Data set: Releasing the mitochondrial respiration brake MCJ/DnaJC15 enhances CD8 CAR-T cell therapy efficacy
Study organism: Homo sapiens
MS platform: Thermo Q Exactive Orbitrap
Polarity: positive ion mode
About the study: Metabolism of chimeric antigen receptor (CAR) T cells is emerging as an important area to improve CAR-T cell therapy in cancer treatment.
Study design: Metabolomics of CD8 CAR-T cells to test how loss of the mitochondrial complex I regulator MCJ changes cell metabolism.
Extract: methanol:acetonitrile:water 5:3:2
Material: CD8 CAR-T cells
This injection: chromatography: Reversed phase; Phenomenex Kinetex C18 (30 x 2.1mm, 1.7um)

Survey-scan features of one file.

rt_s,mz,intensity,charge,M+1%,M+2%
15,87.093,7.9e4,-,-,-
15,196.097,6.7e4,-,-,-
16,456.207,2.1e5,-,-,-
16,194.118,2.0e5,-,-,-
16,309.052,1.6e5,-,-,-
16,399.120,1.6e5,-,-,-
16,216.054,1.5e5,-,-,-
16,176.066,1.4e5,-,-,-
16,268.025,1.3e5,-,-,-
16,305.980,1.3e5,-,-,-
16,217.082,1.3e5,-,-,-
16,232.027,1.3e5,-,-,-
16,437.074,1.2e5,-,-,-
16,269.088,1.2e5,-,-,-
16,425.939,1.1e5,-,-,-
16,258.133,1.0e5,-,-,-
16,286.036,9.5e4,-,-,-
16,265.021,9.3e4,-,-,-
16,230.139,9.1e4,-,-,-
16,449.990,7.6e4,-,-,-
16,379.980,7.2e4,-,-,-
16,240.008,6.7e4,-,-,-
16,387.984,6.5e4,-,-,-
16,410.253,6.1e4,-,-,-
16,223.995,5.9e4,-,-,-
16,282.003,5.6e4,-,-,-
16,234.133,5.1e4,-,-,-
16,341.957,5.0e4,-,-,-
16,370.200,4.8e4,-,-,-
16,372.019,4.4e4,-,-,-
16,279.956,3.6e4,-,-,-
16,199.181,3.4e4,-,-,-
16,229.155,2.0e5,-,-,-
16,354.079,1.8e5,-,-,-
16,166.050,1.4e5,-,-,-
16,388.177,1.1e5,2,54,-
16,257.081,9.3e4,-,-,-
16,273.053,4.3e4,-,-,-
16,146.081,2.2e5,-,-,-
16,249.054,5.0e4,-,-,-
16,137.071,3.4e4,-,-,-
17,130.086,1.9e5,-,-,-
17,149.940,1.5e5,-,-,-
17,144.066,1.2e5,-,-,-
17,262.165,4.9e4,-,-,-
17,112.076,4.8e4,-,-,-
17,378.191,3.6e4,-,-,-
17,178.123,3.2e4,-,-,-
17,256.940,3.2e4,-,-,-
17,111.080,2.6e4,-,-,-
17,294.905,2.4e4,-,-,-
17,195.968,2.2e5,-,-,-
17,200.092,1.6e5,-,-,-
17,223.064,1.4e5,-,-,-
17,231.904,1.4e5,-,-,-
17,271.075,1.4e5,-,-,-
17,88.076,1.3e5,-,-,-
17,172.097,1.1e5,-,-,-
17,373.911,1.0e5,-,-,-
17,122.096,9.1e4,-,-,-
17,192.052,7.1e4,-,-,-
17,297.916,6.7e4,-,-,-
17,179.991,4.8e4,-,-,-
17,534.327,4.4e4,-,-,-
17,157.086,4.1e4,-,-,-
17,304.915,3.9e4,-,-,-
17,124.059,3.3e4,-,-,-
17,180.102,3.1e4,-,-,-
18,270.933,1.9e5,-,-,-
18,186.113,1.1e5,-,-,-
18,190.107,8.8e4,-,-,-
18,272.930,7.0e4,-,-,-
18,185.115,6.1e4,-,-,-
18,201.986,5.1e4,-,-,-
18,177.055,4.7e4,-,-,-
18,139.087,3.7e4,-,-,-
18,346.862,2.5e4,-,-,-
18,159.084,2.3e4,-,-,-
18,316.961,1.1e5,-,-,-
18,354.915,6.2e4,-,-,-
18,300.983,4.9e4,-,-,-
18,138.091,3.2e4,-,-,-
18,197.154,3.1e4,-,-,-
18,214.144,2.9e4,-,-,-
18,584.306,2.9e4,-,-,-
18,257.979,1.8e5,-,-,-
18,297.009,1.8e5,-,-,-
18,339.964,1.7e5,-,-,-
18,91.054,1.5e5,-,-,-
18,359.009,1.4e5,-,-,-
18,93.070,1.3e5,-,-,-
18,95.049,1.2e5,-,-,-
18,158.060,1.1e5,-,-,-
18,376.259,9.5e4,-,-,-
18,148.076,8.3e4,-,-,-
18,146.060,7.4e4,-,-,-
18,162.091,3.4e4,-,-,-
18,322.197,3.4e4,-,-,-
19,227.103,1.9e5,-,-,-
19,133.086,1.8e5,-,-,-
19,89.060,1.6e5,-,-,-
19,234.061,6.9e4,-,-,-
19,130.065,5.2e4,-,-,-
19,173.080,3.8e4,-,-,-
19,139.112,3.3e4,-,-,-
19,192.102,3.2e4,-,-,-
19,158.118,2.3e4,-,-,-
19,231.084,1.4e5,-,-,-
19,331.025,9.4e4,-,-,-
19,160.097,7.3e4,-,-,-
19,174.149,6.6e4,-,-,-
19,412.175,6.6e4,-,-,-
19,568.311,6.1e4,-,-,-
19,124.076,5.8e4,-,-,-
19,372.014,1.6e5,-,-,-
19,121.028,1.6e5,-,-,-
19,90.055,1.4e5,-,-,-
19,133.927,9.4e4,-,-,-
19,174.113,8.7e4,-,-,-
19,236.957,8.1e4,-,-,-
19,251.889,7.8e4,-,-,-
19,221.092,7.7e4,-,-,-
19,156.102,6.4e4,-,-,-
19,191.935,6.0e4,-,-,-
19,550.217,5.7e4,1,47,-
19,259.957,5.7e4,-,-,-
19,142.086,5.4e4,-,-,-
19,207.986,4.9e4,-,-,-
19,181.979,4.8e4,-,-,-
19,192.138,4.7e4,-,-,-
19,167.034,4.6e4,-,-,-
19,140.071,4.2e4,-,-,-
19,186.185,3.8e4,-,-,-
19,115.957,3.7e4,-,-,-
19,422.829,3.6e4,-,-,-
19,163.112,3.4e4,-,-,-
19,253.886,3.4e4,-,-,-
19,175.954,3.0e4,-,-,-
19,213.941,2.9e4,-,-,-
19,153.102,2.9e4,-,-,-
19,127.087,2.4e4,-,-,-
19,135.080,2.1e4,-,-,-
19,225.149,2.1e4,-,-,-
20,152.071,1.6e5,-,-,-
20,151.937,6.2e4,-,-,-
20,206.089,4.7e4,-,-,-
20,157.076,9.3e4,-,-,-
20,293.945,4.8e4,-,-,-
20,155.070,3.4e4,-,-,-
20,149.029,3.3e4,-,-,-
20,170.081,3.0e4,-,-,-
20,227.164,2.5e4,-,-,-
20,126.091,2.3e4,-,-,-
20,109.065,2.2e4,-,-,-
20,237.221,1.7e4,-,-,-
20,245.092,1.6e5,-,-,-
20,201.073,1.1e5,-,-,-
20,179.092,1.1e5,-,-,-
20,156.984,1.0e5,-,-,-
20,203.082,8.9e4,-,-,-
20,210.076,7.1e4,-,-,-
20,149.018,4.1e4,-,-,-
20,279.956,3.2e4,-,-,-
20,186.113,2.8e4,-,-,-
20,121.966,2.7e4,-,-,-
20,164.107,2.4e4,-,-,-
20,293.907,2.1e4,-,-,-
20,194.102,1.8e4,-,-,-
21,203.007,2.1e5,-,-,-
21,146.980,1.3e5,-,-,-
21,223.097,1.2e5,-,-,-
21,199.989,1.2e5,-,-,-
21,170.961,7.8e4,-,-,-
21,260.011,7.5e4,-,-,-
21,237.955,6.5e4,-,-,-
21,198.011,6.2e4,-,-,-
21,236.995,5.4e4,-,-,-
21,201.102,3.4e4,-,-,-
21,112.062,3.4e4,-,-,-
21,152.107,3.2e4,-,-,-
21,357.934,3.1e4,-,-,-
21,330.938,3.0e4,-,-,-
21,147.055,2.8e4,-,-,-
21,222.113,2.7e4,-,-,-
21,209.946,2.4e4,-,-,-
21,167.071,2.3e4,-,-,-
21,114.967,2.2e4,-,-,-
21,232.961,1.3e5,-,-,-
21,264.990,6.4e4,-,-,-
21,360.829,4.6e4,-,-,-
21,219.948,4.1e4,-,-,-
21,99.531,4.1e4,-,-,-
21,158.981,3.3e4,-,-,-
21,124.059,2.6e4,-,-,-
22,485.358,1.6e5,-,-,-
22,107.070,1.2e5,-,-,-
22,239.935,4.9e4,-,-,-
22,223.963,4.8e4,-,-,-
22,151.028,3.9e4,-,-,-
22,97.040,3.8e4,-,-,-
22,299.915,3.8e4,-,-,-
22,173.957,3.1e4,-,-,-
22,333.936,2.8e4,-,-,-
22,182.033,2.6e4,-,-,-
22,247.965,2.4e4,-,-,-
22,127.112,2.2e4,-,-,-
22,111.055,8.4e4,-,-,-
22,113.071,5.4e4,-,-,-
22,362.826,2.4e4,-,-,-
22,171.006,1.9e4,-,-,-
22,301.118,1.1e5,-,-,-
22,275.983,3.5e4,-,-,-
23,189.959,3.9e4,-,-,-
23,326.876,2.1e4,-,-,-
23,153.066,1.8e4,-,-,-
23,261.144,9.6e4,-,-,-
23,252.944,9.3e4,-,-,-
23,439.676,8.5e4,-,-,-
23,280.962,7.7e4,-,-,-
23,242.964,5.8e4,-,-,-
23,221.170,4.4e4,-,-,-
23,269.925,4.3e4,-,-,-
23,113.060,3.9e4,-,-,-
23,211.988,3.8e4,-,-,-
23,216.981,3.3e4,-,-,-
23,249.012,3.2e4,-,-,-
23,275.960,2.9e4,-,-,-
23,234.170,2.8e4,-,-,-
23,235.916,2.7e4,-,-,-
23,172.206,2.5e4,-,-,-
23,245.945,2.3e4,-,-,-
24,142.065,2.2e5,-,-,-
24,160.076,2.1e5,-,-,-
24,305.022,2.0e5,-,-,-
24,115.054,1.7e5,-,-,-
24,289.049,1.5e5,-,-,-
24,454.970,1.5e5,-,-,-
24,458.689,1.4e5,-,-,-
24,130.065,1.3e5,-,-,-
24,360.202,8.0e4,-,-,-
24,195.994,7.1e4,-,-,-
24,83.060,5.7e4,-,-,-
24,91.054,5.1e4,-,-,-
24,173.960,5.0e4,-,-,-
24,130.008,4.8e4,-,-,-
24,229.118,3.5e4,-,-,-
24,199.029,3.1e4,-,-,-
24,181.993,2.4e4,-,-,-
24,180.102,2.2e4,-,-,-
24,123.092,1.7e4,-,-,-
24,127.039,2.1e5,-,-,-
24,357.088,1.7e5,-,-,-
24,228.899,5.4e4,-,-,-
24,125.096,3.2e4,-,-,-
24,130.123,3.1e4,-,-,-
24,102.013,3.0e4,-,-,-
24,171.035,2.9e4,-,-,-
24,89.507,2.9e4,-,-,-
24,154.967,2.5e4,-,-,-
24,271.227,2.4e4,-,-,-
24,97.076,1.9e4,-,-,-
24,153.127,1.8e4,-,-,-
24,269.247,2.2e4,-,-,-
25,191.962,2.2e4,-,-,-
25,454.110,1.7e5,-,-,-
25,180.087,1.9e4,-,-,-
25,196.933,2.0e4,-,-,-
26,110.060,9.9e4,-,-,-
26,128.019,5.0e4,-,-,-
26,120.024,4.9e4,-,-,-
26,172.019,4.7e4,-,-,-
26,172.170,2.8e4,-,-,-
26,198.001,2.6e4,-,-,-
26,225.043,1.9e4,-,-,-
26,154.123,1.7e4,-,-,-
26,162.034,1.7e4,-,-,-
26,143.997,1.5e5,-,-,-
26,261.144,1.4e5,-,-,-
26,214.987,5.9e4,-,-,-
27,139.982,1.3e5,-,-,-
27,223.118,7.3e4,-,-,-
27,141.091,6.0e4,-,-,-
27,238.928,3.5e4,-,-,-
27,253.951,2.6e4,-,-,-
27,190.993,1.8e4,-,-,-
27,316.212,2.1e5,-,-,-
27,149.030,3.7e4,-,-,-
27,223.169,3.3e4,-,-,-
27,317.115,2.7e4,-,-,-
27,251.959,2.6e4,-,-,-
27,148.019,2.5e4,-,-,-
27,313.104,3.4e4,-,-,-
27,150.113,3.3e4,-,-,-
27,239.127,2.5e4,-,-,-
27,194.938,2.3e4,-,-,-
27,241.179,1.8e4,-,-,-
27,158.013,1.5e4,-,-,-
28,131.974,1.5e5,-,-,-
28,464.129,7.4e4,-,-,-
28,130.967,3.5e4,-,-,-
28,129.979,2.2e4,-,-,-
28,155.082,1.9e4,-,-,-
28,234.134,1.9e4,-,-,-
28,171.993,9.4e4,-,-,-
28,200.972,8.6e4,-,-,-
28,116.107,8.1e4,-,-,-
28,299.126,6.6e4,-,-,-
28,210.933,5.8e4,-,-,-
28,173.985,5.5e4,-,-,-
28,158.003,5.5e4,-,-,-
28,172.153,3.2e4,-,-,-
28,148.977,2.1e4,-,-,-
28,185.081,1.6e4,-,-,-
29,165.031,1.3e5,-,-,-
29,158.961,1.1e5,-,-,-
29,353.116,7.8e4,-,-,-
29,284.164,2.1e4,-,-,-
29,190.979,2.0e4,-,-,-
29,176.972,2.0e4,-,-,-
29,164.071,1.9e4,-,-,-
29,153.066,1.8e4,-,-,-
29,209.190,1.5e4,-,-,-
29,84.960,5.7e4,-,-,-
29,140.002,4.0e4,-,-,-
29,185.118,2.4e4,-,-,-
29,108.081,2.0e4,-,-,-
29,329.005,1.7e4,-,-,-
29,172.977,1.0e5,-,-,-
29,243.183,2.7e4,-,-,-
29,157.974,2.5e4,-,-,-
29,222.113,2.4e4,-,-,-
29,197.117,2.3e4,-,-,-
29,103.131,2.2e4,-,-,-
29,182.994,1.9e4,-,-,-
29,225.185,1.6e4,-,-,-
30,467.695,2.2e5,-,-,-
30,312.132,1.0e5,-,-,-
30,157.086,4.8e4,-,-,-
30,142.962,2.8e4,-,-,-
30,192.102,2.5e4,-,-,-
30,225.149,1.9e4,-,-,-
30,101.079,1.8e4,-,-,-
30,251.103,2.0e5,-,-,-
30,102.091,1.3e5,-,-,-
30,247.943,1.8e4,-,-,-
31,710.078,2.1e5,-,-,-
31,709.935,2.0e5,-,-,-
31,828.090,1.7e5,-,-,-
31,621.445,1.6e5,-,-,-
31,709.791,1.4e5,-,-,-
31,621.569,1.4e5,-,-,-
31,827.923,1.2e5,2,100,-
31,710.364,1.1e5,-,-,-
31,828.591,7.6e4,-,-,-
31,239.149,7.1e4,-,-,-
31,214.004,6.0e4,-,-,-
31,165.051,3.6e4,-,-,-
31,192.062,3.2e4,-,-,-
31,318.887,2.6e4,-,-,-
31,143.040,1.9e5,-,-,-
31,155.974,1.8e5,-,-,-
31,384.772,1.3e5,-,-,-
31,150.055,1.2e5,-,-,-
31,618.074,1.1e5,-,-,-
31,195.088,9.5e4,-,-,-
31,823.596,8.4e4,-,-,-
31,165.091,6.9e4,-,-,-
31,307.830,6.2e4,-,-,-
31,261.917,5.9e4,-,-,-
31,621.695,5.6e4,-,-,-
31,187.097,5.3e4,-,-,-
31,125.060,5.2e4,-,-,-
31,228.232,5.0e4,-,-,-
31,150.128,5.0e4,-,-,-
31,186.981,4.7e4,-,-,-
31,253.962,3.5e4,-,-,-
31,199.181,3.2e4,-,-,-
31,137.096,3.0e4,-,-,-
31,241.999,2.8e4,-,-,-
31,157.989,2.6e4,-,-,-
31,195.006,2.6e4,-,-,-
31,140.107,2.3e4,-,-,-
31,139.963,5.6e4,-,-,-
31,155.107,4.7e4,-,-,-
31,181.122,4.7e4,-,-,-
32,555.226,1.9e5,-,-,-
32,193.144,1.6e5,-,-,-
32,267.180,1.4e5,-,-,-
32,235.169,9.2e4,-,-,-
32,256.850,7.5e4,-,-,-
32,257.099,7.1e4,-,-,-
32,413.266,7.0e4,-,-,-
32,173.081,6.2e4,-,-,-
32,302.196,5.5e4,-,-,-
32,212.143,2.0e5,1,26,-
32,139.112,1.7e5,-,-,-
32,304.212,1.6e5,-,-,-
32,213.139,8.8e4,-,-,-
32,354.285,8.3e4,-,-,-
32,171.138,8.3e4,-,-,-
